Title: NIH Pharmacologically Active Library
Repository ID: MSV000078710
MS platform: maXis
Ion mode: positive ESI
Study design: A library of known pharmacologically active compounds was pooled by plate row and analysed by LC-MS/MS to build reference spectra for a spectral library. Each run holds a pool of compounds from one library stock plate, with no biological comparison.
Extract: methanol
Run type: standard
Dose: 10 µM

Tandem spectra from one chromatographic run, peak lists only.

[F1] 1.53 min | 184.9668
strong (>30%): 97.969 120.949 98.956 146.961 143.941 170.068
medium (5-30%): 156.975 126.979

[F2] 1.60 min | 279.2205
strong (>30%): 150.077 133.049 151.074 149.026 148.066 179.818 255.873
medium (5-30%): 204.835 154.091 108.041 199.923 182.906
weak (<5%): 216.980

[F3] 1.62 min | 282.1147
strong (>30%): 150.077 282.111
medium (5-30%): 264.904 183.068 154.940 149.890 149.138 178.907 105.069 117.956 168.088

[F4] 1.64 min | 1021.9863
strong (>30%): 943.986 128.949 822.654 107.034 944.032 573.705 1003.948 934.253 642.712 926.403 796.744
medium (5-30%): 772.697 768.774 873.541

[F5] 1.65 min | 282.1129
strong (>30%): 150.077 194.964 94.040 188.111 135.066 151.077 106.036 180.069
medium (5-30%): 178.901 162.081 242.874 151.004 99.122
weak (<5%): 73.951

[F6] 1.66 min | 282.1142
strong (>30%): 150.075
medium (5-30%): 213.089 107.084 149.060 148.059 129.916

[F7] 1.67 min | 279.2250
strong (>30%): 150.079 175.091 108.046 148.066 215.061 249.083 222.919
medium (5-30%): 236.183 176.024 183.849 173.994 251.924 244.928 103.052

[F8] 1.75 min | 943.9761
strong (>30%): 943.984 443.000 611.206 705.735 545.940 107.971
medium (5-30%): 706.729 652.684 680.998 700.873 789.870 703.310 708.927 775.686

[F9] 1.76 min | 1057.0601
strong (>30%): 943.990 136.072 944.958 136.950
medium (5-30%): 944.992 415.872 82.025 944.971 112.151 930.015 93.074 761.818 906.865 916.734

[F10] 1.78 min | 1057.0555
strong (>30%): 943.995 944.999 136.073 138.054
medium (5-30%): 518.234 598.596 897.939 140.080 632.539 836.815 943.228 946.008 541.804 934.270

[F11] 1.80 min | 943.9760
strong (>30%): 943.988 378.268 622.339 508.835 725.210 450.835 451.491 480.480 586.340 860.191 917.543 442.469 735.732 514.833

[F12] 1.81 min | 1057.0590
strong (>30%): 943.987 136.073
medium (5-30%): 643.661 682.423 552.152 96.900 944.994 137.079 829.146 1021.467 665.722 996.036 137.135 637.665

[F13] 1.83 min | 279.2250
strong (>30%): 150.077 204.981
medium (5-30%): 183.027 180.949 184.114 167.083 236.952 259.929 45.919 151.075 184.990 189.073 207.255

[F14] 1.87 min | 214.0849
strong (>30%): 136.071 164.980 174.991 134.100 162.928 94.894 132.962

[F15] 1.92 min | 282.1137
strong (>30%): 150.075 119.035 151.077 151.888 186.936 206.153
medium (5-30%): 120.053 217.000 150.915 165.067 226.098 152.008 151.197

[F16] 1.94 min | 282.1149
strong (>30%): 150.075
medium (5-30%): 204.104 122.086 186.126 226.092 151.067 133.056 119.030 233.113 108.037 162.977 76.889 150.000 150.161

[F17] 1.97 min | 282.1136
strong (>30%): 150.075
medium (5-30%): 124.135 167.907 187.903 200.931 234.937 123.064 178.941 64.932 102.945 148.064 151.079 193.929 96.937

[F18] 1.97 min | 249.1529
strong (>30%): 136.075 130.941 112.994 206.871 211.984 132.068 146.055 234.010
medium (5-30%): 138.956 218.071 234.239

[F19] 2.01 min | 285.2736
strong (>30%): 151.079 150.077
medium (5-30%): 197.115 247.894 149.034 177.902 188.059 234.964 211.104 269.125 116.931 264.910 256.883 186.031

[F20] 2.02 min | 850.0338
strong (>30%): 808.007 639.707 133.981 820.725 388.914 563.959 774.961 662.818 728.682 643.751
medium (5-30%): 489.232 809.038 808.999 636.650

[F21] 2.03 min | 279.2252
strong (>30%): 150.077 137.011 235.175 132.087 185.928
medium (5-30%): 216.901 58.967 252.098 185.903 223.103 234.946
weak (<5%): 136.124 210.166

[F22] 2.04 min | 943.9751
strong (>30%): 107.969 135.001 673.111 363.052 403.833 444.363 602.807 729.230 136.018 454.796 601.210 799.111 370.868 641.789

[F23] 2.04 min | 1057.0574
strong (>30%): 943.995 136.072 944.992 897.194
medium (5-30%): 940.224 409.109 798.830 758.730 634.674 852.596 947.078 660.934 747.260 1004.622

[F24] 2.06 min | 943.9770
strong (>30%): 267.111 728.316 717.880 612.782 628.510 767.587 644.756 722.281 881.937 769.988 750.637 901.999 479.760 520.716

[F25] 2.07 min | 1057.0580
strong (>30%): 943.983 136.073 944.993 660.877 79.097
medium (5-30%): 107.967 821.678 611.787 935.073 132.112 137.077 944.118 734.992 945.761

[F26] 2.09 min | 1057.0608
strong (>30%): 944.006 136.073 945.009 944.995 922.015
medium (5-30%): 857.058 657.958 697.043 136.034 945.987 572.798 154.089 944.328 828.326

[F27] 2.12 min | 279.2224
strong (>30%): 150.077 194.033 127.983 121.050 201.047 243.125 149.024 136.883
medium (5-30%): 197.929 243.156 202.030 148.003 181.077 134.938

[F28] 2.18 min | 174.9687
strong (>30%): 138.953 174.970 116.929 120.956 138.969 124.042
medium (5-30%): 124.977 139.948

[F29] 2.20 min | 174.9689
strong (>30%): 138.950 131.093 156.963 123.007 116.977 136.939

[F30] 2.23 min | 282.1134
strong (>30%): 150.078
medium (5-30%): 135.051 123.064 63.888 151.080 196.939 132.059 149.024 119.035 133.047 133.948 203.856 149.881 152.994

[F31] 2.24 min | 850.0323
strong (>30%): 807.996 521.820 808.110 765.350 754.716 809.017 245.933 414.830 694.528
medium (5-30%): 613.990 297.952 543.946 452.760 484.743

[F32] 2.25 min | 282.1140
strong (>30%): 150.076
medium (5-30%): 148.059 123.067 121.050 151.072 89.095 108.044 133.049 117.037 187.912 80.915 120.993 50.012 109.068

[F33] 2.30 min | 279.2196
strong (>30%): 150.078 135.055
medium (5-30%): 123.084 92.019 121.047 234.126 179.109 148.066 178.997 178.917 122.092 108.054 109.053 69.925

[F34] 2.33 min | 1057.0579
strong (>30%): 136.073 943.986 944.999
medium (5-30%): 842.629 999.632 656.693 746.727 881.045 926.306 844.780 944.091 946.925 646.102 693.731

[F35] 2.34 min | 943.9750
strong (>30%): 943.976 596.694 498.485 749.454 275.157 575.746 389.079 445.845 474.756
medium (5-30%): 666.040 749.726 927.214 532.785 708.773

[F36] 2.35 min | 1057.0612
strong (>30%): 943.997 136.073 137.069
medium (5-30%): 854.648 681.664 456.873 945.988 686.938 943.849 894.019 562.858 944.933 489.752 548.962

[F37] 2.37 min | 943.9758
strong (>30%): 943.986
medium (5-30%): 352.874 322.870 489.475 701.064 508.005 903.010 629.729 662.895 693.758 921.345 684.785 580.273 926.493

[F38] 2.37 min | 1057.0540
strong (>30%): 943.992 136.073
medium (5-30%): 944.959 945.014 885.269 766.188 724.090 738.710 754.662 762.572 828.596 948.518 788.741 842.306

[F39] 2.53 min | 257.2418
strong (>30%): 186.009 179.906 223.943 149.121 114.088 169.946 120.951 162.959 170.019 234.943
medium (5-30%): 198.005 174.052 183.917 202.917

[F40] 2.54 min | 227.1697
strong (>30%): 114.090 144.968 144.903
medium (5-30%): 184.971 166.952 116.964 113.961 100.890 100.856 101.135 126.034 127.008

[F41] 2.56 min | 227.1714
strong (>30%): 114.095 124.046 97.088 120.949 149.053 137.100 102.931 134.945 175.083 190.123 107.092 138.970 132.946 97.066

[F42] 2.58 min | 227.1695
strong (>30%): 114.091
medium (5-30%): 114.061 115.089 96.078 185.112 120.945 148.958 121.086 167.815 78.872 165.989 176.199 138.973 184.963

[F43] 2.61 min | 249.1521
strong (>30%): 136.072
medium (5-30%): 99.875 137.076 173.986 71.006 149.905

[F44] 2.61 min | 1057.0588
strong (>30%): 136.073 943.992
medium (5-30%): 945.003 649.754 137.071 942.574 452.535 94.880 976.501 136.094 817.569 693.956 944.329 690.688

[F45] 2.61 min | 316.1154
strong (>30%): 260.052 121.067 253.152 223.109 136.074 238.117 143.014 159.060 244.069 216.040 261.065 287.080 154.013 119.085

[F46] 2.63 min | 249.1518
strong (>30%): 136.072
medium (5-30%): 130.843 130.945 137.080 203.070 162.928 201.154 184.054

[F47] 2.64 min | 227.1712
strong (>30%): 114.091
medium (5-30%): 115.093 96.081 86.944 81.904 71.936 116.098 114.033 139.960 97.064 166.954 82.063 168.930 114.137

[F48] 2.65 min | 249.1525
strong (>30%): 136.072
medium (5-30%): 137.076 63.900 83.888 61.935 135.077 138.076 188.991 154.076 156.061 114.090 183.990
weak (<5%): 91.058 140.913

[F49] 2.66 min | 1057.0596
strong (>30%): 943.987 136.070 186.977
medium (5-30%): 944.990 881.316 795.328 185.017 944.695 547.005 910.663 537.033 949.044 943.766 945.941

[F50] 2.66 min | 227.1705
strong (>30%): 114.091
medium (5-30%): 96.084 116.098 97.067
weak (<5%): 206.070 152.957 101.138 180.005 84.111 87.113 158.077 51.929 115.096 225.141

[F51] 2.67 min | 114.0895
strong (>30%): 114.090 51.133

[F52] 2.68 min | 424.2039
strong (>30%): 216.055 198.042 188.059 234.062 152.039 74.052
medium (5-30%): 170.049 153.040 199.049 188.076 147.979 136.071 227.117 202.039

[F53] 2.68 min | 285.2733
strong (>30%): 251.135 152.036 210.101 199.048 135.119 156.062 174.078 254.925 269.155
medium (5-30%): 252.136 170.050 198.036

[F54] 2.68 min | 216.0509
strong (>30%): 152.040 127.106 115.026 136.075 170.047 158.959 137.069 174.068 156.064 136.025
medium (5-30%): 137.996 156.032

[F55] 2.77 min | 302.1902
strong (>30%): 102.091 123.115
medium (5-30%): 128.107 124.069 103.092 177.005 182.901 52.954 215.990 218.978 124.117 226.904 237.872 295.145

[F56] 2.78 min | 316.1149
strong (>30%): 154.016 260.053 126.016 132.082
medium (5-30%): 98.999 148.810 153.040 179.077 131.052 206.153 155.074 257.052 271.832 232.052

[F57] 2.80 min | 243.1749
strong (>30%): 202.106 102.092 99.042 123.117 145.048 101.046 152.947 114.093 176.931 182.067 95.082 144.116
medium (5-30%): 77.928 143.090

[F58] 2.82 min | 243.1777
strong (>30%): 102.090 202.109 145.046 123.115
medium (5-30%): 162.078 146.051 127.030 124.116 101.026 66.071 184.098 189.134 94.062 188.092

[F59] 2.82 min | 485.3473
strong (>30%): 102.088 202.105 184.169 345.246
medium (5-30%): 127.062 145.049 185.166 302.192 324.211 123.113 284.192 292.828 184.936 220.954

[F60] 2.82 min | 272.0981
strong (>30%): 121.040 151.050 123.056 215.091 152.001 148.047 93.046 188.975 105.052 150.950 165.073 156.918 208.921 242.158

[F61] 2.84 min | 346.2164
strong (>30%): 102.091 140.089 156.119 126.981 217.987 153.112 104.098 346.213 123.115 168.894 124.117
medium (5-30%): 233.004 231.036 298.014

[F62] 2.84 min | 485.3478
strong (>30%): 102.092 184.164
medium (5-30%): 302.202 128.104 282.894 108.087 102.015 424.309 219.034 340.937 392.829 425.302 430.861 123.114

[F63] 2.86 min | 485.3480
strong (>30%): 102.093 103.093 485.354 184.161 302.193 204.978
medium (5-30%): 123.117 323.868 128.109 185.185 133.070 428.830 242.142 323.224

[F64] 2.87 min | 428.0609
strong (>30%): 125.003 126.009 297.887 404.100 166.025 240.042 309.874 168.062 217.047 224.067 394.824 138.008 194.042 63.033

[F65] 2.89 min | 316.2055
strong (>30%): 216.125 99.042 159.063 115.036 102.090 116.104 123.079 217.126 176.089 316.204
medium (5-30%): 103.058 152.067 232.903 142.121

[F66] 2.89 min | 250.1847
strong (>30%): 116.106 145.050 202.108 142.123
medium (5-30%): 144.154 162.068 123.112 103.026 206.153 117.109 136.071 216.128 102.107 163.071

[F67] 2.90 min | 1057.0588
strong (>30%): 943.993 136.072 945.000
medium (5-30%): 116.996 185.147 325.055 137.076 578.687 107.959 944.948 678.777 92.031 931.036 518.112

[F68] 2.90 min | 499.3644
strong (>30%): 116.108 499.366 284.177 198.189 285.181 137.097 117.107 123.115 142.032
medium (5-30%): 184.181 340.815 359.232 170.047 314.047

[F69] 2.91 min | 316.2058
strong (>30%): 159.062 216.123 123.118 115.038
medium (5-30%): 260.056 116.107 126.055 99.040 142.123 316.210 136.085 223.097 84.084 167.037

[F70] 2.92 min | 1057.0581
strong (>30%): 943.985 136.071 945.003 568.287 451.355 304.957
medium (5-30%): 561.734 133.987 642.842 946.012 636.113 138.047 944.957 137.076

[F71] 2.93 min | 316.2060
strong (>30%): 116.106 123.115
medium (5-30%): 102.092 117.109 260.057 261.066 124.124 216.133 176.098 121.067 144.063 168.070 242.930 246.129

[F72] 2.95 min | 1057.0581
strong (>30%): 943.987 945.030
medium (5-30%): 136.072 722.521 703.801 140.063 515.998 783.172 873.939 944.451 177.050 517.763 655.495 895.126

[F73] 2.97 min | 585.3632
strong (>30%): 202.101 145.053 402.215 290.001 102.090 585.366 386.266 130.998 312.944 284.186 228.126 207.946
medium (5-30%): 565.973 158.982

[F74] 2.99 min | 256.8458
strong (>30%): 102.090 123.116 202.107 103.097 128.107 162.079
medium (5-30%): 102.107 146.046 115.096 254.941 211.865 216.936 204.038 85.078

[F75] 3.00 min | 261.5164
strong (>30%): 116.107 145.049 202.103 126.054 95.086 143.992 168.067 143.093
medium (5-30%): 110.116 216.936 102.091 198.925 123.120 164.924

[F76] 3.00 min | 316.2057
strong (>30%): 102.091
medium (5-30%): 115.038 123.116 128.107 103.097 95.085 141.022 144.066 201.909
weak (<5%): 246.142 85.083 59.977 147.123 199.099

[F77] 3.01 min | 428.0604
strong (>30%): 125.005 140.016 210.023 112.019 195.017 167.027 112.036 152.013 126.062 156.058 151.008 146.118 124.906
medium (5-30%): 121.043

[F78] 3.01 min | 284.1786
strong (>30%): 145.051 99.045 202.112 171.966 255.844 96.088 171.100 178.133 103.095 149.022 123.120 134.968 168.954 144.077

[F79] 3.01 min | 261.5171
strong (>30%): 123.117 202.110 102.089 145.050 228.126 224.136 146.061 107.860 150.100 69.966 96.098 142.121 203.865 145.085

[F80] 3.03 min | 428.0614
strong (>30%): 125.003 152.017 140.011 124.020 167.025 113.036 202.114 126.011 141.000 140.037 184.146 107.057 182.033 81.868

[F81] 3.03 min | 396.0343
strong (>30%): 140.996 144.989 194.014 126.011 117.002 184.021 120.053 155.905 124.999 211.020 182.025 130.966 139.071 102.024

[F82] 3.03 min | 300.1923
strong (>30%): 145.050 202.109 143.092 159.065 116.105 123.116
medium (5-30%): 140.144 99.043 216.120 245.155 162.067 160.073 104.104 45.919

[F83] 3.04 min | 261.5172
strong (>30%): 102.091 123.114 145.049 116.107
medium (5-30%): 95.082 99.045 129.105 236.064 128.106 144.068 198.182 116.143 180.919 124.119

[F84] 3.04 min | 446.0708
strong (>30%): 125.001 126.013 102.107 236.872 121.034 149.035 204.869 123.117 410.838 168.995 181.059
medium (5-30%): 170.024 137.041 169.052

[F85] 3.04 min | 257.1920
strong (>30%): 116.107 202.111 105.073 65.976 216.939 170.042 103.075 117.110 245.146 102.093 145.054 185.120 199.099 123.115

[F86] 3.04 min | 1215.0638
strong (>30%): 294.083 295.079
medium (5-30%): 963.027 982.812 919.617 937.613 944.005 1197.251 205.040 332.961 173.800 841.023 117.993 684.670

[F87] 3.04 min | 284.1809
strong (>30%): 202.106 145.050 255.974 181.973 119.994 131.840 171.129 203.110
medium (5-30%): 256.982 123.116 161.987 96.082 99.043 130.063

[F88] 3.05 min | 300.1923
strong (>30%): 202.106 145.048 116.109 123.116 143.092 99.045 115.037 102.091 216.125
medium (5-30%): 227.137 100.047 159.064 101.024 126.052

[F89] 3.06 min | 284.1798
strong (>30%): 202.106 145.050 123.116
medium (5-30%): 228.121 143.092 102.094 95.084 126.053 133.934 184.098 188.086 97.100 115.064 228.003

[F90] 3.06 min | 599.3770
strong (>30%): 202.104 167.155 567.350 215.958 385.272 116.108 125.006 123.115 299.211 380.788 512.055 567.368 284.190 403.860

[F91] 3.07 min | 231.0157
strong (>30%): 173.965 171.972 163.997 158.974 107.961 111.991 175.974 174.966 137.989 179.021 100.984 126.007 126.999 198.080
